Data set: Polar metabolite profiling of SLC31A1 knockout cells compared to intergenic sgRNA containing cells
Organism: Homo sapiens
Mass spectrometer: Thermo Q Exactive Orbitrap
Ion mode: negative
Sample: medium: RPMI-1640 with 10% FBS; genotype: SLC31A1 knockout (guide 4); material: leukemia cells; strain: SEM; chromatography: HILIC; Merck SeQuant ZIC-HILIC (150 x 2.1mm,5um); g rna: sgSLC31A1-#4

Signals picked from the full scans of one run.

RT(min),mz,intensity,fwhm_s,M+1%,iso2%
14.72,170.010,2.9e5,18,-,-
14.72,359.062,2.0e5,32,-,-
14.74,213.004,4.6e5,27,-,-
14.74,196.976,2.3e5,13,-,-
14.75,213.999,3.7e5,13,-,-
14.75,275.052,2.4e5,12,-,-
14.77,194.010,1.9e5,15,-,-
14.77,150.020,1.8e5,15,-,-
14.79,225.999,1.1e6,18,8,-
14.83,305.015,5.5e5,94,-,-
14.85,275.004,1.5e6,13,10,-
14.85,185.009,2.4e5,24,-,-
14.87,231.015,7.1e5,14,11,-
14.87,179.020,3.0e5,12,-,-
14.89,116.928,6.0e5,63,-,-
14.89,221.030,3.7e5,13,-,-
14.89,375.021,2.9e5,39,-,-
14.91,154.015,3.9e5,17,-,-
14.93,112.937,4.2e5,29,-,-
14.95,194.906,1.5e6,57,-,-
14.95,291.036,5.1e5,14,16,-
14.95,219.051,2.1e5,12,-,-
14.99,149.009,6.4e5,13,-,-
14.99,333.010,2.1e5,39,-,-
15.01,389.036,9.0e5,38,16,-
15.01,272.883,3.1e5,48,-,-
15.01,258.025,2.9e5,13,-,-
15.11,252.015,1.8e5,20,-,-
15.13,195.906,2.8e5,49,-,-
15.13,381.031,2.2e5,20,-,-
15.13,320.026,1.8e5,13,-,-
15.15,325.020,6.7e5,18,15,-
15.15,343.031,5.7e5,157,-,-
15.17,431.047,2.8e5,137,-,-
15.19,249.025,8.7e5,14,9,-
15.19,228.999,7.0e5,14,8,-
15.21,209.009,1.0e6,32,11,-
15.27,228.015,6.8e5,12,12,-
15.35,153.019,9.5e5,27,7,-
15.35,187.025,8.6e5,13,8,-
15.41,137.024,7.1e5,27,-,-
15.41,155.035,4.3e5,27,-,-
15.41,363.021,2.1e5,56,-,-
15.43,213.004,7.4e5,23,11,-
15.43,240.999,5.7e5,17,12,-
15.45,225.004,2.0e6,18,10,-
15.45,194.994,4.7e5,38,-,-
15.45,178.999,4.1e5,15,-,-
15.45,256.010,4.0e5,17,-,-
15.45,222.988,3.9e5,15,-,-
15.45,139.004,2.5e5,17,-,-
15.45,238.983,2.1e5,13,-,-
15.45,381.988,1.9e5,18,-,-
15.47,252.999,1.3e6,17,12,-
15.47,268.994,1.1e6,13,-,-
15.49,287.004,1.3e6,19,13,-
15.49,206.994,3.6e5,15,-,-
15.49,260.874,3.6e5,18,-,-
15.51,255.015,7.5e5,78,12,-
15.51,286.021,3.3e5,15,-,-
15.51,166.999,2.7e5,19,-,-
15.53,231.015,1.6e6,13,9,-
15.53,276.036,5.8e5,11,9,-
15.53,320.026,4.3e5,11,-,-
15.53,232.046,3.8e5,11,-,-
15.53,204.051,3.8e5,11,-,-
15.53,356.026,1.7e5,32,-,-
15.59,318.858,1.0e6,15,-,-
15.59,165.019,3.9e5,329,-,-
15.59,158.925,2.7e5,17,-,-
15.59,340.840,2.0e5,15,-,-
15.59,299.005,2.0e5,30,-,-
15.61,355.031,2.7e5,161,-,-
15.61,447.042,2.5e5,55,-,-
15.61,417.031,2.5e5,57,-,-
15.61,333.010,2.1e5,23,-,-
15.61,435.042,1.7e5,88,-,-
15.63,451.037,3.5e5,12,-,-
15.63,405.031,2.2e5,79,-,-
15.63,312.036,2.0e5,23,-,-
15.63,459.042,1.9e5,42,-,-
15.69,115.004,3.9e5,14,-,-
15.69,256.994,3.9e5,44,13,-
15.69,306.010,2.2e5,13,-,-
15.69,473.057,1.8e5,160,-,-
15.71,268.010,2.7e5,33,-,-
15.71,413.036,2.0e5,166,-,-
15.73,229.994,1.8e5,14,-,-
15.75,341.015,3.7e5,49,-,-
15.79,116.983,2.9e5,17,-,-
15.83,410.960,1.3e6,18,16,9
15.83,387.021,3.3e5,35,14,-
15.83,345.010,2.1e5,38,-,-
15.89,258.921,1.9e5,242,-,-
15.93,284.989,6.8e5,19,10,-
15.99,153.019,1.0e6,16,8,-
15.99,199.025,4.2e5,17,-,-
15.99,169.014,3.2e5,16,-,-
16.05,215.020,5.2e5,16,11,-
16.05,171.030,5.1e5,16,-,-
16.06,444.948,7.9e5,25,-,-
16.08,268.994,1.2e6,16,11,-
16.08,222.988,4.4e5,13,8,-
16.08,303.000,3.3e5,17,-,-
16.14,193.014,2.0e5,20,-,-
16.18,313.020,9.9e5,17,14,-
16.26,357.010,5.7e5,17,20,-
16.32,214.984,1.4e6,13,8,-
16.32,389.036,7.9e5,16,16,-
16.32,328.925,3.6e5,158,-,-
16.34,245.971,1.9e5,142,-,-
16.48,305.015,3.1e5,13,-,-
16.54,237.004,3.9e5,17,-,-
16.56,234.988,2.0e5,14,-,-
16.64,359.026,4.9e5,18,14,-
16.70,408.899,1.7e5,101,-,-
16.72,238.983,1.9e5,13,-,-
16.76,407.902,2.6e5,99,-,-
16.78,240.999,5.5e5,16,10,-
16.82,406.903,1.3e6,96,-,-
16.82,135.945,1.7e5,85,-,-
16.92,231.974,5.4e5,19,10,-
16.94,484.879,4.3e5,78,-,-
16.98,170.997,3.0e5,97,-,-
17.00,250.948,2.0e5,153,-,-
17.04,268.010,5.7e5,16,19,-
17.22,293.176,5.6e5,304,-,-
17.22,292.891,2.6e5,65,-,-
17.40,96.977,2.8e5,17,-,-
17.45,237.124,4.8e5,242,-,-
17.47,174.955,2.6e5,43,-,-
17.49,145.014,3.4e5,30,-,-
17.51,173.958,3.8e5,46,-,-
17.59,232.925,8.7e5,48,-,-
17.61,154.947,1.7e6,49,-,-
17.61,94.993,4.2e5,128,-,-
17.61,155.947,1.7e5,49,19,-
17.63,162.960,5.0e5,29,-,-
17.63,145.014,4.7e5,8,-,-
17.69,96.977,2.6e5,8,-,-
17.69,188.020,2.1e5,34,8,-
17.71,145.014,5.6e5,11,6,-
17.71,127.999,3.9e5,28,6,-
17.83,96.988,3.5e5,5,-,-
17.92,162.951,5.7e5,25,-,-
17.94,372.893,2.7e5,17,-,-
17.98,150.962,2.7e5,22,-,-
17.98,122.963,2.6e5,10,-,-
17.98,207.953,2.5e5,17,-,-
17.98,527.329,1.8e5,7,-,-
18.00,164.964,1.1e6,25,-,-
18.00,162.966,7.1e5,25,-,-
18.00,228.942,5.1e5,10,-,-
18.00,315.402,2.4e5,16,-,-
18.00,588.836,2.1e5,15,-,-
18.02,442.865,9.1e5,20,-,-
18.02,256.927,5.0e5,20,-,-
18.02,400.890,3.7e5,18,-,-
18.02,122.972,2.5e5,15,-,-
18.02,82.973,2.1e5,13,-,-
18.02,246.898,1.8e5,25,-,-
18.04,401.370,1.9e6,16,10,-
18.04,295.405,8.0e5,20,-,-
18.04,560.317,6.0e5,14,56,-
18.04,707.773,5.2e5,8,-,-
18.04,334.917,4.0e5,20,-,-
18.04,719.098,3.9e5,9,-,-
18.04,162.969,3.3e5,23,-,-
18.04,188.930,2.8e5,18,-,-
18.04,162.903,2.4e5,20,-,-
18.04,780.759,2.2e5,11,-,-
18.04,228.837,1.8e5,17,-,-
18.06,791.743,2.0e6,16,-,-
18.06,144.975,2.0e6,22,-,-
18.06,484.850,1.2e6,21,-,-
18.06,758.758,1.1e6,14,20,31
18.06,654.790,9.0e5,11,-,-
18.06,633.297,8.2e5,7,67,-
18.06,686.280,7.5e5,14,71,-
18.06,719.265,7.3e5,17,-,-
18.06,767.418,6.2e5,16,-,-
18.06,732.094,6.1e5,14,-,-
18.06,950.693,5.9e5,13,-,-
18.06,190.955,5.3e5,22,-,-
18.06,91.639,5.0e5,16,-,-
18.06,237.932,5.0e5,22,-,-
18.06,580.312,4.6e5,10,-,-
18.06,185.976,4.2e5,21,-,-
18.06,845.230,4.0e5,13,-,-
18.06,134.973,3.6e5,13,-,-
18.06,866.723,3.4e5,9,-,-
18.06,378.886,2.9e5,18,-,-
18.06,767.753,2.6e5,14,-,-
18.06,73.978,2.3e5,14,-,-
18.06,225.968,2.2e5,20,-,-
18.06,590.815,1.9e5,16,-,-
18.08,348.388,2.4e6,17,63,-
18.08,652.791,2.1e6,17,-,-
18.08,368.384,2.1e6,17,62,-
18.08,844.728,1.6e6,14,-,-
18.08,908.711,1.2e6,16,14,-
18.08,877.713,1.2e6,13,25,-
18.08,897.708,1.2e6,14,24,-
18.08,754.087,7.3e5,16,-,-
18.08,613.300,7.1e5,14,-,-
18.08,970.688,6.7e5,15,-,-
18.08,739.261,5.8e5,14,71,-
18.08,480.852,5.6e5,13,-,-
18.08,792.245,5.1e5,14,-,-
18.08,696.775,5.1e5,8,-,-
18.08,482.871,4.8e5,18,-,-
18.08,825.231,3.8e5,16,-,-
18.08,296.919,3.8e5,22,-,-
18.08,269.958,3.7e5,21,-,-
18.08,389.877,3.7e5,17,-,-
18.08,362.891,3.6e5,21,-,-
18.08,878.215,3.3e5,18,90,-
18.08,309.951,3.1e5,20,-,-
18.08,468.855,2.9e5,13,-,-
18.08,732.428,2.6e5,11,-,-
18.08,898.211,2.1e5,16,136,-
18.08,82.087,1.9e5,13,-,-
18.10,272.921,2.4e6,21,-,-
18.10,204.971,1.5e6,23,-,-
18.10,310.935,1.0e6,20,-,-
18.10,802.743,8.5e5,18,-,-
18.10,666.282,8.0e5,14,-,-
18.10,416.899,6.9e5,18,-,-
18.10,246.942,6.6e5,22,-,-
18.10,772.250,5.7e5,13,-,-
18.10,789.408,5.3e5,15,-,-
18.10,683.443,5.2e5,17,-,-
18.10,420.864,4.4e5,13,-,-
18.10,449.861,4.1e5,16,-,-
18.10,454.352,4.0e5,17,54,-
18.10,124.972,3.7e5,25,-,-
18.10,873.383,3.1e5,10,-,-
18.10,749.766,3.0e5,13,-,-
18.10,203.987,2.8e5,20,-,-
18.10,383.889,2.7e5,20,-,-
18.10,522.863,2.6e5,20,-,-
18.10,402.884,2.5e5,16,-,-
18.10,156.955,2.4e5,20,-,-
18.10,489.853,2.4e5,16,-,-
18.10,789.742,2.3e5,15,90,-
18.10,103.413,2.0e5,15,-,-
18.10,719.432,2.0e5,11,-,-
18.10,76.200,1.8e5,10,-,-
18.11,96.988,2.2e6,24,-,-
18.11,277.925,1.5e6,21,-,-
18.11,526.828,1.1e6,17,-,-
18.11,171.960,9.9e5,17,-,-
18.11,376.907,8.9e5,18,-,-
18.11,343.897,8.3e5,18,-,-
18.11,864.723,7.7e5,16,-,-
18.11,860.053,3.5e5,23,-,-
18.11,601.805,2.9e5,15,-,-
18.11,754.422,2.8e5,15,-,-
18.11,286.890,1.9e5,21,-,-
18.11,692.785,1.8e5,14,-,-
18.13,270.942,1.2e6,21,-,-
18.13,82.975,9.5e5,17,-,-
18.13,719.766,8.3e5,15,-,-
18.13,838.063,6.0e5,20,-,-
18.13,983.677,4.5e5,15,-,-
18.13,123.971,4.2e5,26,-,-
18.13,229.024,3.2e5,16,-,-
18.13,792.746,3.0e5,18,-,-
18.13,164.978,2.8e5,25,-,-
18.13,653.796,2.8e5,15,-,-
18.13,244.963,2.2e5,15,-,-
18.13,401.080,1.9e5,17,-,-
18.13,356.904,1.9e5,21,-,-
18.15,270.928,6.8e5,17,-,-
18.15,211.953,2.9e5,18,-,-
18.15,162.949,1.9e5,23,-,-
18.15,180.926,1.9e5,23,-,-
18.15,369.386,1.8e5,11,-,-
18.17,124.001,4.0e5,21,-,-
18.17,548.828,3.5e5,18,-,-
18.17,527.329,2.9e5,6,-,-
18.17,260.952,2.3e5,17,-,-
18.17,438.865,1.9e5,23,-,-
18.19,188.930,3.1e5,7,-,-
18.19,122.963,2.4e5,8,-,-
18.19,180.958,1.8e5,8,-,-
18.23,124.001,3.2e5,9,-,-
18.23,306.922,1.8e5,31,-,-
18.23,416.947,1.8e5,37,-,-
18.25,438.929,2.4e5,24,-,-
18.25,266.929,2.3e5,33,-,-
18.27,259.984,1.9e5,30,-,-
18.31,129.019,2.5e5,80,-,-
18.33,726.751,2.8e5,8,-,-
18.33,746.746,2.0e5,7,-,-
18.33,587.797,1.8e5,6,-,-
18.34,408.855,5.1e5,12,-,-
18.34,375.869,3.6e5,13,-,-
18.34,673.770,2.5e5,10,18,-
18.34,693.765,2.2e5,8,-,-
18.34,946.670,1.8e5,8,-,-
18.36,456.834,1.0e6,12,5,7
18.36,522.806,6.5e5,10,6,10
18.36,628.773,4.9e5,9,11,-
18.36,355.873,4.8e5,10,13,-
18.36,562.800,4.0e5,10,-,-
18.36,840.706,3.7e5,8,-,-
18.36,734.738,3.2e5,8,18,-
18.36,620.786,2.3e5,9,-,-
18.36,640.782,2.0e5,8,-,-
18.38,350.870,2.5e6,12,5,7
18.38,416.842,2.0e6,12,6,6
18.38,95.986,6.8e5,5,-,-
18.38,284.898,3.2e5,12,-,-
18.40,856.680,2.0e5,6,-,-
18.42,644.746,2.3e5,8,-,-
18.42,288.895,1.9e5,12,-,-
18.42,750.714,1.9e5,7,-,-
18.44,432.816,8.5e5,9,12,14
18.44,472.808,4.2e5,9,-,-
18.44,538.779,3.1e5,9,-,-
18.44,424.829,2.5e5,7,25,-
18.46,366.844,9.9e5,11,-,-
18.48,182.931,1.5e6,18,-,-
18.48,326.852,1.5e6,13,4,15
18.48,554.755,1.9e5,11,-,-
18.48,161.957,1.9e5,19,-,-
18.50,448.790,5.7e5,13,8,21
18.50,156.952,3.9e5,19,-,-
18.50,488.782,2.9e5,12,-,-
18.52,260.880,2.3e6,15,3,14
18.52,226.018,6.0e5,74,-,-
18.52,504.756,1.9e5,25,-,-
18.54,382.818,6.0e5,20,-,-
18.54,200.942,3.4e5,18,-,-
18.56,95.986,2.2e6,20,-,-
18.56,342.826,9.8e5,17,5,18
18.56,194.908,4.6e5,16,-,-
18.56,464.764,4.1e5,22,8,25
18.58,160.949,1.7e6,20,-,-
18.58,139.976,1.5e6,20,-,-
18.58,276.854,1.1e6,16,-,-
18.58,198.905,7.9e5,14,-,-
18.58,398.792,3.8e5,18,-,-
18.58,278.852,2.5e5,16,-,-
18.60,236.861,1.6e6,13,3,21
18.60,72.970,1.4e6,20,-,-
18.60,154.915,6.0e5,16,-,-
18.60,480.737,2.5e5,16,-,-
18.60,520.730,1.8e5,17,-,-
18.62,358.800,4.8e5,14,-,-
18.62,292.828,2.4e5,13,-,-
18.70,156.908,2.0e5,39,-,-
18.74,80.965,2.7e5,18,-,-
18.97,350.870,2.7e5,32,-,-
18.97,416.842,2.0e5,27,-,-
19.03,80.965,2.3e5,7,-,-
19.13,145.014,4.1e5,34,-,-
19.21,127.999,3.2e5,51,6,-
19.31,145.014,4.1e5,7,-,-
19.52,145.014,4.1e5,23,-,-
19.78,127.999,2.7e5,6,-,-
